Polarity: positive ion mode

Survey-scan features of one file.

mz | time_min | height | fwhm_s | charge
594.801 | 2.54 | 2.8e3 | 3 | -
351.887 | 2.54 | 2.5e3 | 3 | -
490.679 | 2.54 | 1.4e4 | 2 | 2
396.873 | 2.54 | 8.9e3 | 2 | 3
462.164 | 2.54 | 7.6e3 | 2 | 2
784.350 | 2.54 | 5.8e3 | 3 | 2
327.456 | 2.54 | 5.8e3 | 2 | 3
942.397 | 2.54 | 5.5e3 | 3 | 1
435.196 | 2.54 | 5.4e3 | 2 | 1
371.226 | 2.54 | 4.5e3 | 2 | 3
473.740 | 2.54 | 3.4e3 | 2 | -
478.708 | 2.54 | 2.5e3 | 3 | 2
964.374 | 2.54 | 2.4e3 | 2 | 1
504.676 | 2.55 | 9.5e3 | 3 | 2
471.706 | 2.55 | 7.1e3 | 2 | 2
588.523 | 2.55 | 5.2e3 | 3 | 2
497.684 | 2.55 | 4.8e3 | 2 | 2
784.699 | 2.55 | 3.9e3 | 2 | -
501.668 | 2.55 | 3.5e3 | 2 | -
493.684 | 2.55 | 3.4e3 | 2 | 2
473.487 | 2.55 | 3.4e3 | 2 | 2
619.343 | 2.55 | 3.2e3 | 3 | 2
689.351 | 2.55 | 2.9e3 | 3 | 1
755.557 | 2.55 | 2.8e3 | 3 | -
454.176 | 2.55 | 2.8e3 | 3 | 2
709.326 | 2.55 | 2.8e3 | 3 | -
364.153 | 2.55 | 2.7e3 | 2 | 2
755.356 | 2.55 | 2.6e3 | 2 | -
501.224 | 2.55 | 2.5e3 | 2 | -
340.104 | 2.55 | 2.5e3 | 2 | 3
482.249 | 2.56 | 1.1e4 | 2 | 2
416.218 | 2.56 | 9.6e3 | 3 | 3
588.776 | 2.56 | 6.3e3 | 3 | 2
623.823 | 2.56 | 5.8e3 | 3 | 2
282.907 | 2.56 | 3.8e3 | 6 | -
365.155 | 2.56 | 3.6e3 | 2 | -
145.001 | 2.56 | 3.3e3 | 8 | -
236.992 | 2.56 | 2.8e3 | 2 | -
785.032 | 2.56 | 2.4e3 | 2 | 3
344.227 | 2.56 | 1.4e4 | 2 | 1
315.712 | 2.56 | 4.6e3 | 2 | -
413.234 | 2.56 | 3.3e3 | 3 | 3
533.259 | 2.56 | 3.2e3 | 3 | 2
428.868 | 2.56 | 2.5e3 | 2 | -
147.092 | 2.57 | 5.9e3 | 3 | -
392.181 | 2.57 | 4.2e3 | 2 | -
569.326 | 2.57 | 6.6e3 | 3 | -
533.510 | 2.57 | 3.3e3 | 2 | 2
456.062 | 2.57 | 3.2e3 | 2 | -
347.215 | 2.57 | 3.0e3 | 2 | 3
553.288 | 2.57 | 2.7e3 | 2 | 2
455.662 | 2.58 | 7.2e3 | 3 | -
569.077 | 2.58 | 5.7e3 | 3 | 2
455.861 | 2.58 | 5.6e3 | 3 | -
165.047 | 2.58 | 4.6e3 | 177 | -
271.913 | 2.58 | 3.3e3 | 2 | -
241.995 | 2.58 | 2.8e3 | 2 | -
455.461 | 2.58 | 6.4e3 | 2 | -
461.269 | 2.58 | 4.6e3 | 3 | -
465.256 | 2.58 | 3.2e3 | 1 | -
576.080 | 2.58 | 3.2e3 | 3 | 2
461.068 | 2.58 | 3.1e3 | 3 | -
522.029 | 2.58 | 2.9e3 | 2 | -
417.626 | 2.58 | 2.9e3 | 2 | -
521.779 | 2.58 | 2.7e3 | 2 | 2
424.905 | 2.59 | 5.5e3 | 3 | 3
386.748 | 2.59 | 4.7e3 | 2 | 2
576.336 | 2.59 | 3.4e3 | 3 | -
513.880 | 2.59 | 3.0e3 | 3 | -
636.848 | 2.59 | 2.9e3 | 3 | 2
546.775 | 2.59 | 2.7e3 | 2 | -
417.828 | 2.59 | 2.6e3 | 3 | -
461.469 | 2.59 | 2.4e3 | 3 | -
504.500 | 2.59 | 2.4e3 | 2 | 2
539.273 | 2.59 | 1.1e4 | 2 | 2
429.250 | 2.59 | 7.3e3 | 2 | 2
429.502 | 2.59 | 7.0e3 | 2 | -
416.893 | 2.59 | 5.5e3 | 3 | 3
372.501 | 2.59 | 3.6e3 | 2 | 3
590.844 | 2.59 | 3.3e3 | 3 | -
596.559 | 2.59 | 3.1e3 | 3 | -
504.756 | 2.59 | 3.0e3 | 2 | -
572.335 | 2.59 | 2.8e3 | 3 | 2
428.402 | 2.59 | 2.5e3 | 2 | -
571.994 | 2.59 | 2.4e3 | 2 | -
513.679 | 2.59 | 2.4e3 | 3 | -
139.018 | 2.60 | 1.4e4 | 154 | -
246.170 | 2.60 | 5.2e3 | 2 | -
471.757 | 2.60 | 3.7e3 | 2 | 2
554.289 | 2.60 | 3.3e3 | 3 | 2
565.103 | 2.60 | 2.6e3 | 3 | -
407.201 | 2.60 | 2.6e3 | 2 | -
389.184 | 2.60 | 2.5e3 | 2 | -
596.313 | 2.60 | 2.4e3 | 2 | 2
695.629 | 2.60 | 4.2e3 | 3 | 2
407.902 | 2.60 | 4.1e3 | 3 | 3
695.378 | 2.60 | 3.2e3 | 2 | 2
623.304 | 2.60 | 3.1e3 | 4 | -
556.908 | 2.60 | 3.0e3 | 3 | -
603.546 | 2.60 | 2.9e3 | 3 | -
